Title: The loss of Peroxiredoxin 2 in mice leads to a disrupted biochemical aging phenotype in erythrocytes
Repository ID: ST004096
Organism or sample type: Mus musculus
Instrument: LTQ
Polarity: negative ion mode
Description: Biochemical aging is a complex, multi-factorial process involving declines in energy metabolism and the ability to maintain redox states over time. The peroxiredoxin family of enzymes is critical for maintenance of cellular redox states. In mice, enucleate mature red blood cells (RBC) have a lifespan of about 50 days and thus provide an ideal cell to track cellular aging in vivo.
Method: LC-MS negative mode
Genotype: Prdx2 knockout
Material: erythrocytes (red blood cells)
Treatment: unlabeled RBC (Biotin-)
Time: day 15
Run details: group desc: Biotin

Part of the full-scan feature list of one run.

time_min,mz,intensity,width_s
2.78,178.1,1.4e4,2
2.88,213.1,3.0e4,3
2.88,274.9,1.8e4,2
2.90,198.1,2.5e6,2
2.90,396.8,1.1e5,3
2.90,259.8,8.1e4,2
2.90,398.8,8.1e4,2
2.90,243.8,3.9e4,2
2.90,259.1,3.8e4,2
2.90,261.7,2.9e4,2
2.90,396.2,2.4e4,3
2.90,234.0,2.0e4,2
2.90,245.8,1.4e4,2
2.90,281.8,1.4e4,4
3.09,226.1,1.4e4,2
3.12,303.7,1.4e4,3
3.13,242.0,4.1e5,2
3.13,244.0,3.9e5,2
3.13,486.7,3.5e4,2
3.13,484.6,2.2e4,2
3.13,305.6,1.7e4,2
3.13,488.7,1.6e4,2
3.15,462.2,2.2e4,2
3.35,106.5,2.0e4,7
3.79,106.5,2.0e4,2
3.86,106.5,2.1e4,3
3.96,150.1,1.4e4,3
4.06,158.3,3.5e6,2
4.06,157.5,6.1e5,2
4.06,219.7,2.6e4,2
4.06,204.2,2.1e4,2
4.07,156.4,4.1e4,2
4.10,604.1,3.6e4,4
4.11,143.2,1.1e5,2
4.39,512.2,1.1e5,2
4.39,228.9,2.4e4,12
4.39,106.4,2.3e4,19
4.45,347.9,3.4e4,2
4.61,211.2,1.7e4,3
4.61,157.2,7.5e4,3
4.66,293.1,2.2e5,2
4.67,106.5,3.4e4,15
4.69,243.2,2.9e5,2
4.72,375.0,1.8e4,2
4.75,305.1,4.0e4,2
4.80,424.8,4.6e4,2
4.80,362.9,2.3e4,2
4.81,311.1,1.9e4,2
4.84,299.2,2.0e4,2
4.86,313.2,5.5e4,2
4.93,190.3,6.8e6,2
4.93,189.5,1.5e6,2
4.93,145.0,5.8e4,128
4.93,236.1,4.8e4,2
4.93,381.1,2.7e4,2
4.93,188.5,1.6e5,2
4.93,257.2,2.1e4,2
4.93,187.3,2.0e4,2
4.93,251.9,1.7e4,2
4.93,250.9,1.6e4,3
4.96,171.2,5.5e4,2
4.96,297.2,1.1e5,2
5.01,645.0,3.7e4,2
5.01,474.7,5.3e4,2
5.01,339.2,1.7e4,2
5.02,412.8,3.0e4,2
5.02,277.2,2.4e4,2
5.05,257.2,1.7e4,2
5.06,407.3,1.7e4,2
5.06,291.9,3.0e4,2
5.06,279.2,2.6e4,2
5.06,211.2,1.8e4,2
5.06,447.2,1.4e4,2
5.07,271.2,3.9e4,2
5.07,316.3,1.8e4,2
5.08,299.3,1.6e4,2
5.09,339.2,5.3e4,2
5.09,317.6,2.4e4,63
5.10,377.8,3.2e4,2
5.10,269.3,2.5e4,3
5.10,330.7,2.4e4,2
5.11,341.2,3.2e4,2
5.12,277.1,2.8e5,2
5.12,338.7,1.4e5,1
5.13,149.2,3.1e4,2
5.13,353.3,1.5e4,2
5.14,249.2,2.5e5,2
5.14,310.9,2.1e5,2
5.14,310.3,5.6e4,3
5.14,194.1,2.5e4,2
5.15,742.2,3.5e4,2
5.16,325.2,1.9e4,2
5.16,362.8,1.5e4,4
5.17,317.2,1.9e5,1
5.17,367.2,5.5e4,3
5.17,106.0,1.8e4,3
5.17,266.4,1.8e4,2
5.17,378.9,1.8e4,2
5.17,726.2,1.5e4,3
5.18,290.2,2.2e4,1
5.20,402.1,2.8e4,3
5.20,463.7,3.2e4,2
5.20,241.2,1.8e4,3
5.21,317.6,4.2e4,6
5.21,222.4,3.3e4,2
5.21,398.2,1.6e4,2
5.21,404.2,1.4e4,2
5.22,381.3,2.2e5,3
5.22,199.2,3.2e5,2
5.22,367.3,1.5e4,2
5.23,319.5,6.7e4,5
5.23,478.0,2.7e4,3
5.24,646.2,1.1e5,2
5.24,632.1,2.3e4,2
5.24,322.4,1.8e4,2
5.24,295.3,1.8e4,4
5.24,235.2,1.6e4,2
5.25,269.4,3.5e4,4
5.25,444.0,1.8e4,2
5.25,289.1,1.4e4,5
5.25,456.5,4.9e5,2
5.25,412.9,9.3e4,2
5.25,395.3,3.9e4,3
5.25,455.1,2.5e4,3
5.25,474.6,2.5e4,2
5.25,487.9,1.5e4,2
5.26,455.7,2.7e4,3
5.26,175.1,2.3e4,8
5.26,397.2,1.8e4,5
5.27,297.3,7.7e4,3
5.27,265.3,3.0e4,2
5.27,250.4,2.8e4,3
5.27,296.4,2.3e4,2
5.27,366.3,2.1e4,3
5.27,357.0,1.7e4,3
5.27,225.2,4.7e4,3
5.27,339.3,1.7e4,3
5.27,238.4,1.6e4,3
5.28,286.3,1.7e4,2
5.28,439.3,1.5e4,3
5.28,857.5,1.5e4,2
5.29,213.2,4.6e7,2
5.29,426.9,4.6e6,2
5.29,426.2,1.0e6,3
5.29,258.9,3.4e5,2
5.29,425.2,8.5e4,3
5.29,854.4,6.1e4,3
5.29,274.8,4.9e4,3
5.29,330.7,3.9e4,2
5.29,305.1,2.3e4,3
5.29,418.3,1.8e4,3
5.29,393.2,1.7e4,4
5.29,377.3,1.7e4,2
5.29,263.2,1.6e4,2
5.29,405.4,1.5e4,4
5.29,560.4,1.4e4,3
5.29,518.3,1.4e4,4
5.29,766.6,1.4e4,3
5.29,372.4,1.3e4,3
5.30,310.5,4.5e4,2
5.30,764.4,3.4e4,3
5.30,273.2,3.2e4,3
5.30,441.1,2.4e4,2
5.30,430.4,2.4e4,4
5.30,876.4,2.3e4,2
5.30,820.2,2.2e4,2
5.30,818.3,1.9e4,2
5.30,609.1,1.8e4,2
5.30,328.3,1.6e4,3
5.30,230.2,1.4e4,3
5.30,531.3,1.4e4,3
5.30,374.2,1.4e4,3
5.30,299.3,1.2e5,2
5.30,338.8,9.8e4,3
5.30,277.2,8.7e4,2
5.30,459.3,1.6e4,2
5.31,399.2,3.4e4,2
5.31,359.2,3.2e4,2
5.31,267.3,2.1e4,2
5.32,385.2,9.7e4,2
5.32,409.3,4.8e4,2
5.32,429.3,3.5e4,2
5.32,384.4,2.8e4,2
5.32,383.2,2.4e4,4
5.32,504.6,1.5e4,2
5.32,311.2,1.5e5,2
5.32,372.7,5.3e4,2
5.32,233.2,2.0e4,5
5.33,324.5,1.5e4,3
5.34,239.3,2.9e4,2
5.34,299.3,8.2e4,2
5.34,314.4,2.4e4,3
5.34,353.5,2.1e4,2
5.34,470.3,2.1e4,1
5.34,505.5,2.0e4,3
5.34,321.4,1.8e4,2
5.34,316.2,1.7e4,2
5.34,421.3,1.7e4,2
5.34,415.3,1.5e4,5
5.35,254.4,1.9e7,1
5.35,253.5,6.2e6,1
5.35,252.5,1.2e6,1
5.35,509.4,1.2e6,1
5.35,508.4,9.0e5,1
5.35,251.5,2.4e5,2
5.35,300.2,1.5e5,1
5.35,250.4,7.4e4,1
5.35,315.3,4.6e4,1
5.35,505.0,3.0e4,2
5.35,467.2,2.6e4,1
5.35,249.2,2.6e4,2
5.35,439.3,2.0e4,2
5.35,247.5,1.9e4,1
5.35,399.5,1.8e4,2
5.35,573.2,1.6e4,2
5.35,482.0,8.1e4,2
5.35,468.2,6.2e4,2
5.35,313.1,2.3e4,4
5.35,373.3,2.2e4,4
5.35,286.7,1.9e4,2
5.35,217.1,1.8e4,2
5.35,298.5,1.6e4,3
5.36,227.3,1.8e6,1
5.36,352.8,7.5e4,2
5.36,291.2,7.5e4,2
5.36,497.2,2.5e4,2
5.37,455.3,1.7e4,3
5.37,301.3,1.7e5,2
5.37,277.3,1.2e5,2
5.38,325.2,1.8e5,2
5.38,386.7,5.1e4,2
5.38,555.4,1.6e4,4
5.38,568.2,8.3e4,1
5.38,293.2,2.6e4,7
5.38,409.0,2.1e4,3
5.39,544.2,2.0e5,2
5.40,619.3,5.8e4,1
5.40,453.5,1.6e4,1
5.40,398.6,2.4e4,5
5.40,489.4,1.8e4,1
5.41,270.5,5.4e4,2
5.41,271.4,4.6e4,2
5.41,366.9,4.6e4,2
5.41,429.4,4.1e4,4
5.41,404.4,3.2e4,16
5.41,430.4,2.0e4,5
5.41,341.3,1.5e4,6
5.42,241.3,8.6e5,3
5.42,327.3,4.6e5,2
5.42,343.3,3.4e4,2
5.42,513.3,1.6e4,3
5.42,344.3,1.5e4,3
5.43,481.3,4.6e5,1
5.43,606.8,2.8e4,2
5.43,175.1,2.2e4,17
5.43,395.4,2.0e4,1
5.43,315.4,1.7e4,3
5.43,499.3,1.7e4,1
5.43,279.3,2.1e6,1
5.43,303.3,1.5e6,1
5.43,339.2,9.0e4,2
5.43,394.3,4.0e4,1
5.43,559.5,3.2e4,13
5.43,582.4,3.1e4,2
5.43,400.9,2.8e4,2
5.43,396.4,1.4e4,3
5.45,330.5,6.5e4,3
5.45,570.3,1.8e4,3
5.46,329.3,1.6e5,2
5.46,267.3,1.2e5,2
5.46,289.0,3.6e4,1
5.46,291.2,1.5e4,2
5.46,345.3,2.2e5,16
5.46,378.3,2.2e4,3
5.46,359.3,2.0e4,3
5.46,441.6,1.6e4,2
5.47,221.2,6.5e4,2
5.47,229.3,3.9e4,2
5.48,286.5,1.1e6,2
5.48,285.5,2.5e5,2
5.48,489.3,1.8e5,2
5.48,284.5,5.5e4,2
5.48,522.2,3.8e4,2
5.48,305.3,2.2e5,2
5.48,560.6,3.2e4,2
5.48,316.6,2.8e4,3
5.48,542.0,2.2e4,2
5.48,541.2,1.7e4,2
5.48,381.3,1.6e4,6
5.48,573.3,1.5e4,2
5.49,255.3,1.2e7,2
5.49,473.4,1.5e6,1
5.49,830.3,3.2e5,5
5.49,512.0,2.4e5,2
5.49,510.2,1.1e5,2
5.49,533.7,6.5e4,2
5.49,509.5,4.5e4,2
5.49,727.9,4.2e4,2
5.49,834.5,3.1e4,5
5.49,106.1,2.7e4,3
5.49,468.9,2.0e4,2
5.49,584.0,1.8e4,2
5.49,574.4,1.4e4,2
5.49,600.9,1.4e4,2
5.50,534.6,2.7e5,2
5.50,860.7,1.5e4,2
5.50,232.3,8.6e4,2
5.50,858.4,2.4e4,6
5.50,113.1,2.3e4,33
5.50,347.4,2.2e4,20
5.51,439.3,3.0e4,2
5.51,646.6,2.1e4,14
5.51,429.0,1.4e4,4
5.51,606.8,1.3e4,3
5.52,422.9,1.7e4,3
5.52,537.9,1.5e4,2
5.52,281.3,4.5e6,1
5.52,562.9,1.5e5,1
5.52,632.6,2.0e4,2
5.52,634.0,1.8e4,2
5.52,328.1,1.6e4,2
5.53,717.5,3.0e4,10
5.53,562.4,2.9e4,2
5.53,399.0,1.5e4,8
5.53,459.4,1.4e4,6
5.53,331.3,4.7e5,2
5.53,269.3,3.5e5,2
5.53,351.3,2.0e5,3
5.53,808.4,1.4e5,6
5.53,359.2,2.9e4,2
5.54,246.2,3.6e4,2
5.54,299.4,2.4e4,2
5.54,760.6,2.3e4,8
5.54,620.6,1.7e4,5
5.55,302.5,4.3e5,1
5.55,301.6,1.2e5,1
5.55,445.4,1.1e5,16
5.55,300.4,2.5e4,2
5.55,427.1,1.4e4,3
5.56,248.2,2.6e5,2
5.56,759.6,3.3e4,15
5.56,884.6,1.4e4,3
5.57,307.3,1.9e5,1
5.57,648.7,2.5e4,11
5.57,205.2,5.2e5,2
5.57,339.3,3.1e4,2
5.57,566.6,3.0e4,8
5.58,524.3,6.5e4,4
5.58,833.7,6.2e4,9
5.58,393.0,1.4e4,7
5.58,500.3,2.0e5,2
5.58,346.4,6.1e4,16
5.58,166.2,1.5e4,11
5.58,843.2,1.4e4,2
5.59,314.5,3.1e4,2
5.59,820.2,2.9e4,5
5.59,406.5,2.1e4,15
5.59,506.6,2.0e4,8
5.59,885.0,1.5e4,3
5.60,403.4,6.5e4,17
5.60,295.4,2.4e4,2
5.60,819.6,2.2e4,3
5.60,476.3,2.0e4,2
5.60,441.4,1.4e4,2
5.60,173.1,5.8e4,13
5.60,311.3,2.6e4,9
5.60,405.4,1.7e4,5
5.61,621.5,1.5e4,2
5.62,416.2,5.5e4,2
5.62,402.2,4.7e4,3
5.62,531.4,3.2e4,2
5.62,651.8,3.0e4,2
5.62,665.7,2.4e4,2
5.62,885.5,2.3e4,3
5.62,811.4,2.3e4,2
5.62,503.3,2.1e4,4
5.62,443.5,1.8e4,4
5.62,889.0,1.7e4,6
5.62,528.3,1.6e4,2
5.62,722.2,1.5e4,3
5.63,318.6,2.8e7,2
5.63,637.5,6.5e6,2
5.63,364.3,3.7e5,2
5.63,378.0,5.5e4,2
5.63,380.2,5.2e4,2
5.63,660.1,4.8e4,1
5.63,633.6,4.4e4,2
5.63,573.5,4.1e4,2
5.63,650.4,3.7e4,2
5.63,532.3,2.5e4,4
5.63,883.8,2.4e4,2
5.63,312.5,1.6e4,2
5.63,418.4,1.5e4,2
5.63,484.2,1.5e4,2
5.63,317.7,9.0e6,2
5.63,636.4,4.0e6,2
5.63,316.8,1.2e6,2
5.63,500.4,1.4e5,1
5.63,806.4,6.5e4,5
5.63,377.7,3.2e4,2
